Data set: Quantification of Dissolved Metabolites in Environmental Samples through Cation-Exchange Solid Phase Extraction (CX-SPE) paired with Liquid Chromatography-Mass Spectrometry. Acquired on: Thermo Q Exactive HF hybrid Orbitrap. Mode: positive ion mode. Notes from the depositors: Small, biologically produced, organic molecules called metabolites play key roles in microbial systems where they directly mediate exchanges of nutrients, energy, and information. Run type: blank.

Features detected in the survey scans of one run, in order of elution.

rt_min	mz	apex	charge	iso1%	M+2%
9.35	229.199	1.9e4	-	-	-
9.35	141.102	1.8e4	-	-	-
9.37	239.149	1.9e4	-	-	-
9.37	416.373	1.8e4	-	-	-
9.37	167.154	1.8e4	-	-	-
9.37	188.128	1.8e4	-	-	-
9.37	657.254	1.8e4	-	-	-
9.37	111.081	1.4e4	-	-	-
9.38	88.022	2.1e4	-	-	-
9.38	233.112	1.8e4	-	-	-
9.40	461.139	9.6e4	-	-	-
9.40	515.988	1.5e4	-	-	-
9.40	126.086	1.5e4	-	-	-
9.41	144.102	5.7e4	-	-	-
9.41	550.709	3.0e4	-	-	-
9.41	164.092	1.6e4	-	-	-
9.43	106.053	5.5e4	-	-	-
9.43	112.062	4.8e4	-	-	-
9.43	98.097	2.1e4	-	-	-
9.43	266.173	1.9e4	-	-	-
9.43	137.071	1.8e4	-	-	-
9.43	186.222	1.8e4	-	-	-
9.45	136.022	6.1e4	-	-	-
9.45	202.108	4.6e4	-	-	-
9.45	93.034	2.2e4	-	-	-
9.45	416.215	1.9e4	-	-	-
9.45	142.123	1.9e4	-	-	-
9.45	85.051	1.7e4	-	-	-
9.45	178.986	1.6e4	-	-	-
9.45	316.015	1.5e4	-	-	-
9.45	211.867	1.5e4	-	-	-
9.45	144.081	1.5e4	-	-	-
9.45	156.080	1.4e4	-	-	-
9.45	224.092	1.3e4	-	-	-
9.46	105.045	8.5e4	-	-	-
9.46	355.934	2.6e4	-	-	-
9.46	237.076	2.4e4	-	-	-
9.46	379.591	2.3e4	-	-	-
9.46	217.089	2.2e4	-	-	-
9.46	251.223	2.1e4	-	-	-
9.46	486.020	1.6e4	-	-	-
9.46	257.165	1.4e4	-	-	-
9.46	312.041	1.3e4	-	-	-
9.48	180.109	1.8e4	-	-	-
9.48	154.050	1.6e4	-	-	-
9.48	161.096	1.5e4	-	-	-
9.48	67.030	1.5e4	-	-	-
9.51	96.058	1.4e4	-	-	-
9.52	68.050	2.1e4	-	-	-
9.52	185.165	2.0e4	-	-	-
9.52	157.134	1.8e4	-	-	-
9.52	181.097	1.6e4	-	-	-
9.56	134.071	2.2e4	-	-	-
9.56	421.173	2.0e4	-	-	-
9.56	61.042	1.7e4	-	-	-
9.57	133.063	2.5e4	-	-	-
9.57	462.143	2.4e4	-	-	-
9.57	275.104	2.1e4	-	-	-
9.57	148.112	2.0e4	-	-	-
9.57	222.113	1.9e4	-	-	-
9.57	198.185	1.5e4	-	-	-
9.57	150.091	1.4e4	-	-	-
9.59	458.025	4.0e4	-	-	-
9.59	97.065	1.9e4	-	-	-
9.59	86.097	1.8e4	-	-	-
9.60	166.975	8.0e4	-	-	-
9.60	284.160	2.2e4	-	-	-
9.60	229.199	2.0e4	-	-	-
9.60	515.988	1.7e4	-	-	-
9.60	416.373	1.6e4	-	-	-
9.60	352.260	1.6e4	-	-	-
9.60	411.260	1.4e4	-	-	-
9.60	141.102	1.3e4	-	-	-
9.62	456.156	3.2e4	-	-	-
9.62	223.038	2.7e4	-	-	-
9.62	496.220	1.7e4	-	-	-
9.62	316.015	1.7e4	-	-	-
9.62	318.300	1.6e4	-	-	-
9.62	185.129	1.5e4	-	-	-
9.62	184.108	1.5e4	-	-	-
9.62	226.211	1.5e4	-	-	-
9.62	146.081	1.4e4	-	-	-
9.63	431.014	8.6e4	-	-	-
9.63	256.059	7.8e4	-	-	-
9.63	358.162	2.1e4	-	-	-
9.63	227.206	2.0e4	-	-	-
9.63	120.081	1.9e4	-	-	-
9.63	193.002	1.7e4	-	-	-
9.63	215.088	1.5e4	-	-	-
9.63	506.040	1.4e4	-	-	-
9.65	413.988	9.4e4	-	-	-
9.65	126.077	2.9e4	-	-	-
9.65	216.067	2.7e4	-	-	-
9.65	158.096	1.8e4	-	-	-
9.65	233.915	1.6e4	-	-	-
9.65	159.031	1.5e4	-	-	-
9.65	245.150	1.4e4	-	-	-
9.67	313.143	2.5e4	-	-	-
9.67	397.974	2.4e4	-	-	-
9.67	88.022	2.0e4	-	-	-
